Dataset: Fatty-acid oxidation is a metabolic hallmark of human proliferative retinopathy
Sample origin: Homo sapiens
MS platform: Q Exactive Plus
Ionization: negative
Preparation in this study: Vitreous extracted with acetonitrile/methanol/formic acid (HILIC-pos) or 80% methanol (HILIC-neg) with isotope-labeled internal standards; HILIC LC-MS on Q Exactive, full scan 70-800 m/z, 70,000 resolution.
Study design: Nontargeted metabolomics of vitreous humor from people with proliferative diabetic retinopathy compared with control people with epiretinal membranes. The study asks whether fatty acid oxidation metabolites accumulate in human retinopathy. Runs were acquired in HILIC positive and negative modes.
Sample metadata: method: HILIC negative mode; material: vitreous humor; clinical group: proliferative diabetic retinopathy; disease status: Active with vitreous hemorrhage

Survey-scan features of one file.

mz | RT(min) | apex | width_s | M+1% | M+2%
105.019 | 7.47 | 8.8e5 | 3 | 5 | -
172.951 | 7.47 | 2.6e5 | 2 | - | -
175.035 | 7.47 | 1.6e5 | 12 | - | -
73.029 | 7.47 | 1.4e6 | 3 | 4 | -
115.004 | 7.47 | 1.1e6 | 3 | - | -
89.024 | 7.48 | 1.7e6 | 1 | - | -
105.019 | 7.48 | 7.3e5 | 2 | - | -
175.061 | 7.49 | 2.9e5 | 2 | - | -
132.038 | 7.50 | 2.4e5 | 5 | - | -
73.029 | 7.50 | 1.7e6 | 3 | - | -
89.024 | 7.50 | 1.6e6 | 2 | - | -
105.019 | 7.51 | 7.5e5 | 1 | - | -
142.999 | 7.52 | 1.3e5 | 1 | - | -
119.035 | 7.53 | 1.5e5 | 7 | - | -
76.970 | 7.54 | 1.5e6 | 1 | - | -
115.004 | 7.54 | 1.3e6 | 3 | - | -
239.093 | 7.54 | 4.0e5 | 6 | 19 | -
138.971 | 7.54 | 3.8e5 | 2 | - | -
175.051 | 7.54 | 1.4e5 | 9 | - | -
129.019 | 7.55 | 3.4e5 | 10 | - | -
115.004 | 7.55 | 1.2e6 | 7 | - | -
138.971 | 7.57 | 5.7e5 | 2 | - | -
108.996 | 7.57 | 9.9e5 | 6 | - | -
129.019 | 7.58 | 5.7e5 | 2 | - | -
175.035 | 7.58 | 1.6e5 | 15 | - | -
175.052 | 7.59 | 1.3e5 | 1 | - | -
130.087 | 7.60 | 1.6e5 | 71 | - | -
154.966 | 7.60 | 1.4e5 | 6 | - | -
209.030 | 7.60 | 4.5e5 | 5 | 10 | -
236.992 | 7.60 | 1.3e5 | 21 | - | -
105.019 | 7.61 | 6.9e5 | 2 | - | -
165.041 | 7.61 | 8.3e5 | 5 | 6 | -
129.019 | 7.61 | 7.9e5 | 5 | 6 | -
85.029 | 7.61 | 3.2e5 | 6 | - | -
267.124 | 7.61 | 1.9e5 | 6 | - | -
342.062 | 7.61 | 1.7e5 | 6 | 28 | -
254.020 | 7.61 | 1.6e5 | 20 | - | -
205.072 | 7.62 | 1.8e5 | 13 | - | -
172.950 | 7.62 | 2.6e5 | 13 | - | -
118.999 | 7.62 | 1.4e5 | 6 | - | -
108.996 | 7.63 | 1.0e6 | 4 | - | -
105.019 | 7.63 | 8.0e5 | 2 | 5 | -
89.024 | 7.63 | 1.7e6 | 3 | - | -
105.019 | 7.64 | 7.7e5 | 3 | - | -
108.996 | 7.65 | 1.1e6 | 3 | - | -
172.951 | 7.65 | 2.5e5 | 6 | - | -
89.024 | 7.66 | 1.7e6 | 3 | - | -
119.017 | 7.66 | 4.5e5 | 22 | - | -
115.004 | 7.69 | 9.4e5 | 2 | - | -
177.040 | 7.69 | 8.1e5 | 4 | - | -
89.024 | 7.70 | 1.5e6 | 1 | - | -
96.960 | 7.71 | 1.7e6 | 1 | - | -
212.066 | 7.72 | 3.2e5 | 107 | - | -
172.952 | 7.72 | 3.2e5 | 4 | - | -
175.037 | 7.72 | 1.8e5 | 2 | - | -
142.020 | 7.72 | 4.4e5 | 3 | - | -
172.950 | 7.73 | 2.9e5 | 7 | - | -
200.953 | 7.73 | 1.8e5 | 6 | - | -
370.869 | 7.73 | 1.2e5 | 16 | - | -
108.996 | 7.74 | 1.1e6 | 6 | - | -
88.988 | 7.74 | 7.3e5 | 1 | - | -
142.999 | 7.75 | 1.9e5 | 17 | - | -
325.019 | 7.75 | 1.4e5 | 4 | - | -
214.969 | 7.75 | 1.4e5 | 29 | - | -
89.024 | 7.75 | 1.7e6 | 1 | - | -
352.038 | 7.76 | 1.2e5 | 4 | - | -
116.929 | 7.76 | 4.2e5 | 3 | - | -
286.912 | 7.76 | 1.7e5 | 6 | - | -
101.024 | 7.77 | 7.9e5 | 2 | - | -
142.020 | 7.77 | 3.2e5 | 1 | - | -
118.942 | 7.78 | 3.5e5 | 7 | - | -
115.004 | 7.78 | 8.3e5 | 7 | - | -
208.935 | 7.78 | 5.5e5 | 5 | - | -
247.041 | 7.78 | 4.8e5 | 3 | - | -
127.077 | 7.78 | 4.1e5 | 5 | - | -
270.925 | 7.78 | 3.1e5 | 3 | - | -
143.035 | 7.78 | 3.1e5 | 5 | - | -
209.030 | 7.78 | 2.9e5 | 4 | - | -
210.932 | 7.78 | 2.7e5 | 4 | - | -
147.030 | 7.78 | 2.1e5 | 9 | - | -
196.923 | 7.78 | 1.3e5 | 3 | - | -
138.971 | 7.78 | 1.3e5 | 4 | - | -
165.040 | 7.79 | 4.4e5 | 5 | - | -
291.021 | 7.79 | 3.8e5 | 3 | - | -
122.025 | 7.79 | 3.6e5 | 1 | - | -
253.914 | 7.79 | 3.2e5 | 2 | 23 | -
118.999 | 7.79 | 1.8e5 | 5 | - | -
79.957 | 7.79 | 1.4e5 | 3 | - | -
174.937 | 7.79 | 1.6e6 | 2 | - | -
194.928 | 7.79 | 1.5e6 | 3 | - | -
101.024 | 7.79 | 1.3e6 | 3 | 5 | -
98.964 | 7.79 | 5.0e5 | 3 | - | -
178.963 | 7.79 | 3.6e5 | 6 | - | -
116.929 | 7.79 | 6.9e5 | 3 | - | -
194.906 | 7.79 | 6.2e5 | 5 | - | -
191.020 | 7.79 | 3.7e5 | 3 | - | -
254.911 | 7.79 | 3.3e5 | 2 | - | -
262.953 | 7.79 | 3.2e5 | 3 | - | -
330.892 | 7.79 | 2.2e5 | 2 | - | -
249.038 | 7.79 | 2.1e5 | 3 | - | -
